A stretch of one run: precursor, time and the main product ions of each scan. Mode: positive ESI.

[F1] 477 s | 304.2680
# MZ	Rel. Int.
170.124	11
301.251	100
301.752	83
302.255	25

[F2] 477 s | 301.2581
# MZ	Rel. Int.
65.919	25
139.117	25
143.082	28
146.105	26
160.144	26
170.125	48
179.124	30
189.159	37
195.174	27
244.062	31
282.281	100
283.280	35
288.264	32
299.349	27

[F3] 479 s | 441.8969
# MZ	Rel. Int.
161.120	7
165.050	8
165.101	8
197.128	7
230.806	8
254.085	8
301.253	100
301.754	41
302.756	8
321.217	8
338.236	10
366.233	17
415.320	7
439.318	10

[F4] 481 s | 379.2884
# MZ	Rel. Int.
97.028	8
100.076	12
101.005	9
143.029	9
211.871	8
260.301	10
282.282	10
295.133	9
301.131	17
304.260	100
305.267	20
319.182	10
340.271	8
377.211	30

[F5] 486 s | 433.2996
# MZ	Rel. Int.
170.993	8
253.169	8
274.223	8
289.715	10
304.757	10
311.303	8
350.234	8
362.171	8
387.250	100
388.254	28
389.261	12
415.810	10
424.783	11
433.293	29

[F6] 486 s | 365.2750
# MZ	Rel. Int.
95.091	41
98.116	53
165.095	58
166.099	39
177.129	39
193.122	55
248.211	44
256.131	41
258.955	50
263.193	40
305.251	41
314.020	45
338.237	56
347.257	100

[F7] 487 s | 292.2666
# MZ	Rel. Int.
54.031	42
91.052	31
140.101	27
142.120	34
160.133	100
162.143	34
190.111	28
197.973	28
221.151	33
233.155	31
254.189	28
258.158	27
273.215	61
277.234	33

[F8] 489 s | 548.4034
# MZ	Rel. Int.
109.013	9
122.019	7
193.105	16
207.137	8
270.280	28
271.283	10
282.277	28
293.166	8
364.247	100
365.251	14
448.307	23
465.240	7
545.368	11
545.401	8

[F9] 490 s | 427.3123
# MZ	Rel. Int.
70.918	47
95.084	50
157.103	48
199.097	49
226.953	78
251.180	50
288.923	89
289.939	49
338.189	65
411.329	64
416.695	48
422.852	50
425.276	66
425.345	100

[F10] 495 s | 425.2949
# MZ	Rel. Int.
148.991	53
202.068	51
238.162	60
288.920	45
295.206	49
313.216	50
377.383	45
383.708	52
387.278	56
390.297	45
396.106	47
407.299	50
423.203	100
423.280	51

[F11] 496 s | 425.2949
# MZ	Rel. Int.
107.931	46
133.085	51
191.144	45
201.980	47
223.118	54
288.916	100
291.092	56
334.186	45
359.151	54
377.166	44
381.321	46
383.193	50
387.287	66
400.009	48

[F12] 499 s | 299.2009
# MZ	Rel. Int.
115.077	67
125.097	73
141.970	67
177.164	67
182.047	74
202.997	70
232.144	78
244.136	100
246.153	90
249.169	68
256.154	84
257.251	92
297.243	93
297.272	81

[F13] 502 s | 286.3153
# MZ	Rel. Int.
129.066	63
144.100	56
144.964	52
149.062	57
175.109	62
183.123	50
191.185	48
192.022	52
213.035	48
228.083	80
237.748	55
259.067	62
284.170	55
284.299	100

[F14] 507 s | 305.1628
# MZ	Rel. Int.
95.051	9
163.142	10
194.066	7
225.918	7
227.774	8
231.075	8
252.026	9
254.192	9
265.149	15
272.148	10
291.282	8
299.881	7
303.186	10
305.159	100

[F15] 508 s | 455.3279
# MZ	Rel. Int.
145.103	36
181.013	40
285.238	46
314.277	46
343.233	42
354.692	45
361.309	50
366.288	39
412.861	40
420.254	39
436.213	38
452.292	39
453.355	48
453.490	100

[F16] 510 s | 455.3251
# MZ	Rel. Int.
209.197	64
229.109	65
301.282	65
342.187	62
349.869	78
361.319	73
363.331	70
385.144	71
423.336	64
436.271	62
452.480	100
452.727	64
452.782	62
453.266	64

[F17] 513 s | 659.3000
# MZ	Rel. Int.
191.072	14
219.040	15
243.052	16
331.141	14
333.121	14
339.193	14
413.237	14
512.237	14
550.260	18
571.764	15
577.293	16
582.806	14
656.388	16
657.411	100

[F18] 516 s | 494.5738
# MZ	Rel. Int.
129.064	67
138.065	68
165.093	70
221.139	78
226.950	100
237.107	68
239.128	70
288.926	75
297.103	66
313.269	97
343.868	66
390.226	77
424.893	89
466.259	67

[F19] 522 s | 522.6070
# MZ	Rel. Int.
145.060	45
194.052	37
236.103	37
237.110	77
240.228	39
270.314	100
272.128	40
281.238	46
314.094	41
352.147	41
436.208	44
485.751	40
503.374	39
519.333	38

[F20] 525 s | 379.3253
# MZ	Rel. Int.
107.084	39
161.133	61
177.167	39
242.218	43
254.176	70
260.809	35
263.193	65
275.276	38
319.179	41
319.699	39
322.341	43
361.311	68
362.306	100
377.321	60

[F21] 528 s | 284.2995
# MZ	Rel. Int.
97.062	46
123.117	43
132.985	47
143.111	62
144.105	47
172.070	45
195.177	45
241.188	50
242.064	58
247.245	47
251.237	44
265.251	70
279.955	46
282.278	100

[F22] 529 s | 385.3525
# MZ	Rel. Int.
133.101	13
149.132	9
161.136	9
163.146	12
173.131	14
219.178	9
227.184	13
241.188	17
259.203	14
259.239	11
260.242	12
367.334	100
368.339	17
383.314	87

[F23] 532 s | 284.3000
# MZ	Rel. Int.
102.094	35
151.142	33
156.005	41
184.170	48
204.959	33
208.191	42
225.126	48
234.150	50
243.922	35
253.146	38
261.849	41
266.276	35
268.297	62
282.286	100

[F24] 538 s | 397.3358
# MZ	Rel. Int.
121.061	57
225.954	71
247.090	55
300.744	50
303.230	49
329.246	49
343.695	52
348.174	50
357.813	52
375.738	51
393.214	100
394.214	52
395.214	88
395.271	56

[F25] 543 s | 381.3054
# MZ	Rel. Int.
109.100	100
113.054	47
147.939	44
165.085	47
242.901	47
249.111	77
250.116	43
263.127	47
280.308	51
302.206	43
328.311	47
344.245	54
369.698	46
376.190	48

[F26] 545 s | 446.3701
# MZ	Rel. Int.
235.074	54
242.079	46
257.104	46
293.164	53
298.223	41
305.102	41
323.236	40
332.308	54
381.300	100
382.306	63
397.280	55
430.417	55
443.329	38
444.328	40

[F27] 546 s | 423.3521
# MZ	Rel. Int.
143.111	49
153.088	47
159.073	48
168.962	50
222.094	61
247.206	46
260.087	49
288.929	100
289.079	45
300.140	55
318.165	50
319.166	70
353.729	48
385.229	49

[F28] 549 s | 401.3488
# MZ	Rel. Int.
95.086	16
127.046	17
175.114	16
226.948	14
247.112	15
271.196	15
289.234	15
333.092	14
366.319	15
368.081	15
383.330	100
384.329	35
399.222	15
399.305	70

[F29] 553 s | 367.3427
# MZ	Rel. Int.
133.107	80
145.101	74
147.118	70
157.099	100
159.117	81
173.135	37
179.177	34
207.212	77
227.179	54
241.194	53
247.245	58
261.256	61
273.257	49
365.319	96

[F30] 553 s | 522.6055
# MZ	Rel. Int.
145.908	75
155.003	80
158.960	67
161.141	78
195.107	80
237.110	68
238.107	62
268.294	68
455.306	67
485.304	100
492.283	72
520.323	80
520.588	62
520.823	62

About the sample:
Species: Cyanobacteria
Acquired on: maXis
Study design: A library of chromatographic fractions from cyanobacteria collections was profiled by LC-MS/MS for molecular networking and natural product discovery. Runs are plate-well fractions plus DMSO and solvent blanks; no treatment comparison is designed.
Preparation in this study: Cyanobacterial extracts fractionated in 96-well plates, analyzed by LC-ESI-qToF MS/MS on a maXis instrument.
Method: LC-ESI-qToF MS/MS, maXis
Dataset: Cyanobacteria
